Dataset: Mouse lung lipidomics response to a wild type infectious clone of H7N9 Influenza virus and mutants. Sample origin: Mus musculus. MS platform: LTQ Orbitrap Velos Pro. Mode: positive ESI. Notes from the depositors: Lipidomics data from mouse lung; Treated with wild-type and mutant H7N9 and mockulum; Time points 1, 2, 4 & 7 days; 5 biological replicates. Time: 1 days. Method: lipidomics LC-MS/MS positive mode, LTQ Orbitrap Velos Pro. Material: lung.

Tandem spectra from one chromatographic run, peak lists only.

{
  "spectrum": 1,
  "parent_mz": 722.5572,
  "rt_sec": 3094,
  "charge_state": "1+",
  "mzs": [183.9973,184.9970,186.0173,359.2686,362.3338,364.2496,598.5284,659.7393,677.6385,704.5154,705.5885],
  "intensities": [100,31,14,1,5,5,13,1,2,3,2]
}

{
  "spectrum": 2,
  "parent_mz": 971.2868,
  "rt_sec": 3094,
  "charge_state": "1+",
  "mzs": [248.2756,356.1780,388.2508,413.5070,417.1161,445.4416,447.2088,516.8303,532.8258,536.5264,548.6179,588.7305,607.6147,627.4456,661.7665,731.6991,743.9844,754.8013,795.5570,809.6487,821.9248,829.4456,831.7065,835.6293,870.8676,871.9257,874.7394,882.9751,893.8203,910.0361,926.3020,927.8258,939.7689,944.5363,952.9025,953.9432],
  "intensities": [31,26,35,22,22,34,22,25,45,24,20,23,43,42,39,28,49,31,20,29,48,38,49,34,40,27,23,75,42,26,34,64,44,21,71,100]
}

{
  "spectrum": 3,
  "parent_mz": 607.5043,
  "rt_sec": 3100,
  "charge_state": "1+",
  "mzs": [135.0975,149.1185,163.1171,165.1309,168.9935,171.0716,173.1430,185.1804,195.0691,199.1483,213.1295,223.2396,225.0668,239.1004,247.2197,261.2701,265.2674,279.2319,281.2102,291.2332,293.1821,309.2890,331.2880,383.4709,413.3216,477.3154,495.4250,533.5614,547.4040,549.4745,551.4453,571.5479,589.0412,589.6750,590.5408,599.0182],
  "intensities": [2,3,2,2,2,2,2,5,2,2,2,3,3,2,2,5,3,100,3,3,3,3,2,2,3,3,3,2,3,3,37,4,3,23,5,2]
}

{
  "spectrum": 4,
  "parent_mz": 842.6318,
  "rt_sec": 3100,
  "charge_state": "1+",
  "mzs": [95.0851,100.1115,104.1062,105.0694,109.1009,117.0362,123.1160,124.9989,133.0992,135.1169,146.9804,184.0721,185.0756,207.0514,207.9996,296.3515,305.9789,352.6529,450.9731,464.3204,471.9427,598.9878,637.5049,656.5721,657.5712,659.5001,701.5416],
  "intensities": [5,16,3,2,3,2,3,3,3,2,9,100,2,5,2,2,24,2,2,2,3,2,4,3,19,21,3]
}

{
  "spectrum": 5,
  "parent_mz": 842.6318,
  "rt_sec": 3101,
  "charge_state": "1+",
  "mzs": [184.0033,306.0025,478.3985,544.2577,586.1292,617.4686,655.6047,656.6279,657.6340,658.7980,659.6066,660.6185,701.5848,744.6517,755.5814,761.7445,782.9468,783.5765,784.6442,806.6439,810.6360,823.8459,824.7454,825.9084],
  "intensities": [2,3,1,4,1,1,9,15,100,3,4,1,17,2,2,1,4,30,43,2,2,2,10,1]
}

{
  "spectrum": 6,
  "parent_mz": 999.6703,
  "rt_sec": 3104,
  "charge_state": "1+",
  "mzs": [468.3043,500.3844,648.6910,685.6263,686.5826,718.4871,729.7264,866.8837,900.7648,904.7800,934.8778,936.6523,937.7384,967.7836,981.9791],
  "intensities": [11,4,2,1,6,12,1,2,1,4,1,100,3,13,1]
}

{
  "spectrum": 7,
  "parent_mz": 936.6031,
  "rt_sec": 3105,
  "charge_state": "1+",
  "mzs": [250.1490,281.2167,310.1140,325.1370,468.3069,481.4373,517.4067,543.6332,557.2856,576.4229,585.5686,587.5984,603.6969,622.6106,635.6210,649.6260,661.4622,674.7937,676.7274,718.3441,754.6284,764.5634,777.6470,784.8850,795.5972,804.7809,815.7200,826.5320,854.5778,855.9275,862.8994,872.9502,873.9338,877.5979,878.7378,918.7516],
  "intensities": [12,14,15,11,25,8,11,10,9,9,12,10,19,13,8,9,13,10,8,24,25,25,23,12,10,9,9,10,8,17,11,20,20,11,37,100]
}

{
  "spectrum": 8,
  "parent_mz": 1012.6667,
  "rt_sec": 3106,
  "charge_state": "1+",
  "mzs": [301.0137,355.2403,406.3730,429.1887,461.4052,504.3130,517.2373,519.4199,600.6779,622.3943,650.5151,663.5719,713.9298,720.5947,746.2633,760.6007,771.5427,805.0728,818.7228,822.8926,836.5906,844.5856,852.9392,863.1853,868.7156,876.4573,882.5294,892.5459,939.9187,949.2714,952.9495,954.7706,960.0048,976.5057,982.4213,994.8571],
  "intensities": [5,7,9,6,6,11,7,11,8,7,6,9,10,6,9,5,6,6,6,5,6,7,6,11,10,8,9,6,14,10,14,8,6,13,6,100]
}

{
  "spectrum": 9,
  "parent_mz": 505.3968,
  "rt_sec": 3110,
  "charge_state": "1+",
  "mzs": [174.1567,184.2203,192.1006,217.1009,267.2726,268.2669,269.2307,281.0874,282.1441,283.1285,298.8563,303.2507,327.1006,333.4041,337.3674,341.3575,343.3109,356.3651,382.3692,393.2710,407.3187,417.0548,425.4237,429.4402,443.4846,447.5350,450.3635,455.6751,460.3387,469.6910,470.3724,487.5163,488.3950,495.9011,497.0248,498.4611],
  "intensities": [6,6,5,6,5,9,8,18,12,30,6,7,7,10,7,9,6,6,7,10,19,10,8,5,15,26,5,5,86,18,6,100,33,8,10,10]
}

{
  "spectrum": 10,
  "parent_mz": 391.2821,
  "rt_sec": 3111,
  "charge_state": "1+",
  "mzs": [95.0853,109.1008,123.1151,148.9885,149.0223,292.2988,293.3017,391.2782],
  "intensities": [2,2,1,1,10,15,100,66]
}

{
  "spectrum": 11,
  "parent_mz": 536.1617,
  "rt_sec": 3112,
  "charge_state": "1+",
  "mzs": [147.0650,149.0443,167.0547,221.0835,223.0626,225.0419,239.0940,281.0501,283.0294,297.0814,299.0606,326.9644,341.0167,344.9750,355.0688,359.0273,415.0351,503.1049],
  "intensities": [3,54,13,13,11,4,7,74,1,1,100,6,11,24,3,16,49,3]
}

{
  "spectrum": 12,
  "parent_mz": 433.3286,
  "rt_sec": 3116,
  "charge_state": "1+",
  "mzs": [85.1132,99.1375,111.1065,127.0798,141.0759,148.9744,167.1164,208.9539,211.0286,238.9583,273.9626,275.1194,279.2289,289.1686,289.9953,293.1568,307.1871,309.2206,313.3468,319.0679,320.9125,321.9069,322.8866,323.9121,343.1673,345.0696,361.4265,369.3517,370.3013,388.3386,391.3787,397.3121,414.4251,415.4017,416.3035,417.1109],
  "intensities": [29,17,1,59,62,19,3,2,2,1,2,100,1,88,2,26,28,1,1,4,32,3,29,2,1,3,1,1,2,3,1,2,2,11,5,1]
}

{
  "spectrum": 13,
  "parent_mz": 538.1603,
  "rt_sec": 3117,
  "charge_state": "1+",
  "mzs": [147.0644,149.0440,150.0428,151.0407,167.0544,168.0537,169.0513,221.0829,222.0836,223.0644,224.0630,225.0534,227.0377,239.0938,241.0903,281.0496,282.0500,283.0467,299.0601,300.0608,301.0572,328.9616,341.0153,342.0165,343.0143,344.9748,345.9743,346.9723,357.0655,359.0266,360.0278,361.0241,415.0333,416.0345,417.0327,505.1037],
  "intensities": [5,91,13,25,21,3,5,16,4,13,3,7,3,7,4,64,28,76,91,44,100,8,6,4,15,13,9,31,4,9,7,21,10,13,87,5]
}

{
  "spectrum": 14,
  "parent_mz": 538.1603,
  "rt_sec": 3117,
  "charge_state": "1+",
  "mzs": [281.0496,282.0235,283.0194,504.2750,505.1459,521.1470],
  "intensities": [10,6,13,2,39,100]
}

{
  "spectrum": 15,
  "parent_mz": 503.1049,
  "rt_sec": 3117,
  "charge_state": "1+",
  "mzs": [100.1116,108.8571,147.0648,149.0441,167.0545,221.0829,224.9567,225.0410,239.0943,264.2673,265.2708,269.7126,280.2644,281.0497,283.0275,299.0604,326.9645,341.0158,344.9747,359.0274,399.0085,415.0347,436.7294],
  "intensities": [1,1,7,100,23,20,1,2,9,13,3,1,1,58,1,80,13,12,45,19,2,40,1]
}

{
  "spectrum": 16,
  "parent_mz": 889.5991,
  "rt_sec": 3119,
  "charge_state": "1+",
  "mzs": [221.8533,283.0180,387.2560,415.3412,423.5042,457.5075,471.1111,529.7319,559.4739,561.4490,589.5634,591.7163,601.8733,602.5809,629.7230,651.4181,684.5786,704.7034,743.6428,759.5054,783.8246,789.7964,792.5498,802.6199,804.6892,807.6915,813.8933,816.7904,817.8225,829.7303,830.5914,831.7725,853.9038,870.8621,871.8212,872.7692],
  "intensities": [6,15,6,6,6,7,7,9,9,9,9,28,10,10,28,8,6,57,11,18,7,10,10,7,55,100,13,7,7,31,12,41,16,11,66,8]
}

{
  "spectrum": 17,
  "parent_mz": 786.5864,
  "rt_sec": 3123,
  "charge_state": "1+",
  "mzs": [183.9565,184.9417,185.9480,367.2265,497.4612,645.4490,663.6074,743.5475],
  "intensities": [100,24,6,1,1,2,1,8]
}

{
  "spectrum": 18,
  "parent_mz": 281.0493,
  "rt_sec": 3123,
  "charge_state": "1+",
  "mzs": [97.1337,105.0430,113.0230,119.1520,123.0187,129.1615,139.1256,141.1885,147.1461,155.1804,158.0327,165.1691,167.1586,169.0886,175.2018,177.1807,183.2015,184.8325,191.1475,194.1636,195.0361,205.0813,206.1934,221.1785,223.2833,225.1669,236.1518,239.2265,245.2897,253.1370,262.3160,263.2901,264.2921,265.0462,267.1354,268.1061],
  "intensities": [3,3,2,2,4,2,2,5,2,3,2,4,2,9,2,2,7,7,6,2,3,2,8,47,8,5,3,18,27,5,4,100,12,3,6,4]
}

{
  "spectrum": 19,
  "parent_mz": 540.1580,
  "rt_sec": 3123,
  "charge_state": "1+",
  "mzs": [149.0441,150.0430,151.0408,167.0545,168.0544,169.0512,221.0841,223.0788,225.0581,227.0394,241.0908,281.0498,282.0500,283.0468,284.0479,285.0440,299.0602,300.0609,301.0573,302.0577,303.0548,328.9619,330.9577,343.0135,345.0121,345.9743,346.9719,347.9726,348.9699,361.0250,362.0239,363.0215,417.0321,418.0333,419.0307,507.0986],
  "intensities": [64,15,46,15,5,12,8,11,9,3,5,20,18,75,27,30,29,29,100,31,47,5,6,8,7,3,22,11,19,13,7,13,23,19,66,6]
}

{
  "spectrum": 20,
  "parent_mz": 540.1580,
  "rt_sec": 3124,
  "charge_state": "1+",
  "mzs": [281.0771,282.0920,283.0620,284.0823,285.0539,506.2535,507.1677,523.1729],
  "intensities": [3,3,11,5,5,3,37,100]
}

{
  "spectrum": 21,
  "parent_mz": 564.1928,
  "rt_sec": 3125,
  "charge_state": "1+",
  "mzs": [123.0146,135.0316,149.1487,161.1746,211.2247,219.2248,260.1903,265.2679,267.3266,282.2321,283.1205,321.3358,346.2051,360.3820,390.4695,392.3782,423.2807,424.3094,434.4671,465.3427,476.3277,501.4944,503.2731,504.2717,505.5042,506.4033,508.6172,517.7268,519.1663,521.5648,523.1437,529.4727,533.4503,545.5568,546.5668,547.5230],
  "intensities": [3,3,4,3,3,6,15,4,4,4,3,5,100,4,3,3,9,3,4,5,5,5,8,7,4,6,3,3,15,3,3,5,4,27,58,38]
}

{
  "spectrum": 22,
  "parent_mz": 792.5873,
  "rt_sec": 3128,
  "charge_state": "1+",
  "mzs": [183.9862,185.0029,482.4181,550.4105,551.4633,605.7125,606.6511,607.6118,650.7850,651.5778,652.4924,774.6129,792.5825],
  "intensities": [100,4,1,1,2,1,2,11,3,85,2,1,15]
}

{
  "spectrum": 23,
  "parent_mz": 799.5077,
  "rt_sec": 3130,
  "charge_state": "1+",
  "mzs": [120.9656,124.9995,163.1111,164.0076,177.0901,178.0981,184.0723,185.0760,186.0766,191.1064,191.1421,193.1200,198.0875,203.1438,206.1652,219.1361,219.1732,220.0960,222.1592,234.1603,306.1075,307.1148,363.1773,469.2218,488.2248,489.2278,525.2802,581.3441,656.5037,657.5095,658.5092,675.5312,687.3787,755.4869,756.4979,799.4995],
  "intensities": [8,3,5,6,2,2,93,13,5,2,2,2,3,2,5,12,99,2,2,54,3,37,100,5,2,2,16,5,1,8,3,2,2,5,2,4]
}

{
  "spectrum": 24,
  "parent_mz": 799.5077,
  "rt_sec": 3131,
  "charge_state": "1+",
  "mzs": [184.0272,185.0492,186.0990,219.1053,234.1588,307.0958,363.1721,413.4119,469.2765,525.3379,580.4182,581.4097,614.6573,631.4250,657.6543,658.6216,675.6276,686.6276,687.4644,739.6562,740.6455,741.7275,742.7251,743.5444,744.4580,754.5242,755.6024,756.6268,780.7969,781.7000],
  "intensities": [6,1,1,2,2,7,19,1,4,20,2,68,2,2,3,2,2,1,16,2,3,1,3,100,1,2,17,7,2,5]
}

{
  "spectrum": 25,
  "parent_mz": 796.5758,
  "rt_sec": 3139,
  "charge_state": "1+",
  "mzs": [184.0081,185.9456,412.2984,487.3042,505.2756,510.3222,655.5776,673.5957,736.7208,737.5590,753.5673,754.6227,764.6516,778.7360],
  "intensities": [70,1,6,2,4,2,25,10,2,7,100,2,2,3]
}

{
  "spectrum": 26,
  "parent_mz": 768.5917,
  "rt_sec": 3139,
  "mzs": [183.9968,184.9923,185.9946,480.4312,481.4979,482.3855,526.3941,527.3654,528.3582,585.5424,625.6520,626.6796,627.5769,709.5219,710.5114,750.4822],
  "intensities": [100,22,7,1,2,1,3,9,5,13,1,2,51,76,1,1]
}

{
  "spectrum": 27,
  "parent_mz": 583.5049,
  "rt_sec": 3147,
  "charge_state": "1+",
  "mzs": [135.0948,145.1051,149.1656,157.0457,169.1447,171.0885,173.1102,175.1474,185.0783,187.1320,199.0786,201.1841,203.2129,243.1998,261.3167,267.2487,269.2211,271.2351,277.2413,279.2723,281.3014,285.1305,287.2859,297.2314,305.3612,351.3951,373.3512,381.3328,425.5201,491.5815,509.5961,520.5535,538.6386,547.5396,565.5204,566.3867],
  "intensities": [4,3,4,3,3,5,3,5,3,3,3,7,8,4,6,5,22,6,10,100,3,15,4,4,5,3,3,4,5,19,11,7,3,7,38,4]
}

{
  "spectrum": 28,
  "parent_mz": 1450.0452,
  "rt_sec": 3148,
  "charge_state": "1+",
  "mzs": [477.3330,575.7303,692.8326,703.6453,704.5110,707.6571,716.7284,717.7463,718.7289,726.7155,730.8307,732.6602,734.1297,734.7715,744.5507,746.6980,758.8010,784.7531,831.6461,875.9659,900.7268,915.8961,941.8851,956.9990,1130.7833,1216.0800,1262.0206,1319.9967,1327.0040,1391.2682,1432.0128,1433.0168],
  "intensities": [5,28,32,10,7,4,100,74,49,8,13,36,53,24,12,14,51,18,8,21,16,10,15,19,15,32,6,28,36,11,12,25]
}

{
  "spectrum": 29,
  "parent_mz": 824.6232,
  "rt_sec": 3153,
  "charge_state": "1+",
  "mzs": [184.0854,185.0584,261.9911,478.4268,549.4363,553.5651,568.4052,605.6959,625.6121,639.6118,640.5371,641.6385,652.7512,653.7502,683.5192,699.4922,700.6821,721.6008,725.7212,742.7554,743.7341,745.4940,748.6343,750.8295,761.8408,762.8922,764.6942,765.5281,766.6400,778.6780,780.7130,781.5847,789.5920,806.5299,807.6705,824.6226],
  "intensities": [66,9,6,4,3,3,3,4,3,20,3,6,4,3,12,2,4,3,4,8,7,3,5,2,4,3,19,34,100,3,2,14,6,39,6,22]
}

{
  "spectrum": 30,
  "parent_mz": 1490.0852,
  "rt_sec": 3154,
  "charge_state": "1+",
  "mzs": [638.5598,706.6161,707.7183,717.4622,720.7463,721.6851,732.7054,733.6948,736.8264,746.6531,747.8435,758.6805,759.6750,760.6051,766.7278,770.7065,772.7368,773.7971,779.7326,784.7265,785.7385,808.5676,818.8877,843.5702,882.7296,889.8348,908.9464,915.6527,931.6804,941.7234,942.8046,943.8932,945.2343,949.5874,1196.2532,1473.0193],
  "intensities": [5,26,34,3,7,4,52,92,4,18,3,53,100,10,4,8,7,12,8,47,41,6,4,3,3,6,4,6,3,7,16,5,7,4,5,11]
}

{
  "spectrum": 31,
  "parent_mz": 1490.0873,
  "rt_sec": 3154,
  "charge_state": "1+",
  "mzs": [491.4947,706.5562,717.7777,720.6516,723.7155,724.6174,726.8452,731.7764,732.6331,746.6478,748.5767,758.6422,759.6584,768.9199,769.5900,770.6927,772.8179,781.5358,784.6179,798.8160,817.7164,830.7012,908.1338,915.9911,941.8688,942.7214,967.8036,968.8352,970.9668,1123.2552,1429.0919,1431.2661,1471.9541],
  "intensities": [1,32,1,1,3,2,1,5,74,11,2,100,4,4,2,3,13,2,44,4,2,2,1,4,15,8,2,1,2,2,2,3,2]
}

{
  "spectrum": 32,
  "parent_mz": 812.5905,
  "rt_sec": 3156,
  "mzs": [184.0060,184.9736,186.0341,208.0359,341.3647,605.5361,627.6108,628.5823,629.5806,671.6958,725.5977,753.4564,754.3885,769.6321,794.7358],
  "intensities": [73,17,3,2,2,2,100,2,1,2,2,13,1,3,3]
}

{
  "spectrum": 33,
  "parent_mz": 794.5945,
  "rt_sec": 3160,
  "mzs": [184.0149,184.9677,185.9807,508.4206,526.5242,527.3893,553.5208,611.5953,652.6331,653.6371,734.5741,735.5857,776.6987,794.5994],
  "intensities": [100,15,4,2,1,2,2,4,1,10,1,19,2,10]
}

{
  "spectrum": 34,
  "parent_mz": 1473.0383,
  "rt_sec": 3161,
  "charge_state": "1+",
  "mzs": [601.0454,690.5148,692.5707,697.8354,706.6622,707.7227,708.7236,716.6248,730.6259,731.5970,732.5381,739.7125,742.6680,746.6855,749.4670,754.7453,758.0973,758.7100,760.5396,766.7479,767.7903,768.6755,772.7530,780.7081,782.7334,784.9362,840.1469,844.0040,873.6415,875.6425,926.8495,941.6719,1349.9420,1413.5695,1415.2238,1437.9049],
  "intensities": [5,12,15,5,49,36,12,100,14,8,19,4,28,8,4,5,7,96,6,17,22,52,17,12,14,11,4,5,8,13,8,17,16,6,16,5]
}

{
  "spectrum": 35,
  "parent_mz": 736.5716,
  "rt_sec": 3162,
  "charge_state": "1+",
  "mzs": [124.9992,184.0724,185.0760,186.0767],
  "intensities": [3,100,25,11]
}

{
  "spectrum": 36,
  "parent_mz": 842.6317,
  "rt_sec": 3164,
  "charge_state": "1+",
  "mzs": [184.0279,482.5486,544.5903,556.9631,629.6499,655.7738,656.7128,657.6356,658.3997,659.3453,701.7302,726.7394,757.6825,758.7213,781.0743,782.5640,783.6481,784.6841,785.6664,796.7004,798.6580,799.7296,806.7444,824.5558,825.6521],
  "intensities": [11,1,1,2,1,8,15,100,2,3,9,1,4,2,1,15,26,95,3,1,2,1,2,19,6]
}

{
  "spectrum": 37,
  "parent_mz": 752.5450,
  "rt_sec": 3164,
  "mzs": [183.9753,266.2680,267.3041,268.2223,292.3123,293.2828,361.2794,362.2581,363.2671,364.2535,365.2372,366.2285,367.1813,387.2878,388.2914,389.2803,390.2600,391.2706,392.2474,478.4249,512.3860,583.5940,609.6694,610.5608,611.5640,624.1471,693.5275,707.5042,709.5892,723.0127,732.6566,733.7061,734.6097,735.6453],
  "intensities": [4,3,3,2,1,1,15,27,19,73,92,49,2,24,49,38,70,100,59,1,2,14,3,6,40,1,3,1,1,1,2,11,72,2]
}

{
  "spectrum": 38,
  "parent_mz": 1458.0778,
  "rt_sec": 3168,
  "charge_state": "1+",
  "mzs": [691.7380,692.6666,695.5704,706.7877,709.8053,716.8282,720.5334,721.7064,722.8269,723.8354,735.7233,736.6399,737.7303,742.7602,749.6346,750.7297,764.4586,766.6348,768.8690,780.6853,784.6525,810.7411,875.9669,880.7756,900.0969,906.9530,921.8475,1318.1415,1400.8315,1413.9976,1425.3114],
  "intensities": [14,100,8,35,7,16,6,31,3,9,43,10,24,48,25,3,12,23,24,26,7,12,4,10,7,12,7,5,16,5,8]
}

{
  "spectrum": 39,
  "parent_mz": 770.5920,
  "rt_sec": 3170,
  "mzs": [183.9960,184.9856,186.0734,386.3376,482.3924,483.3907,505.3060,586.7162,629.5302,647.5110,710.5814,711.5231,727.5256,752.6401],
  "intensities": [100,24,7,2,1,1,1,2,5,2,6,11,24,1]
}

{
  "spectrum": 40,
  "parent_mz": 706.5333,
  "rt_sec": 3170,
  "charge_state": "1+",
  "mzs": [184.0196,185.0452,266.2586,268.3312,420.3317,450.3844,688.7264],
  "intensities": [100,1,27,2,2,1,2]
}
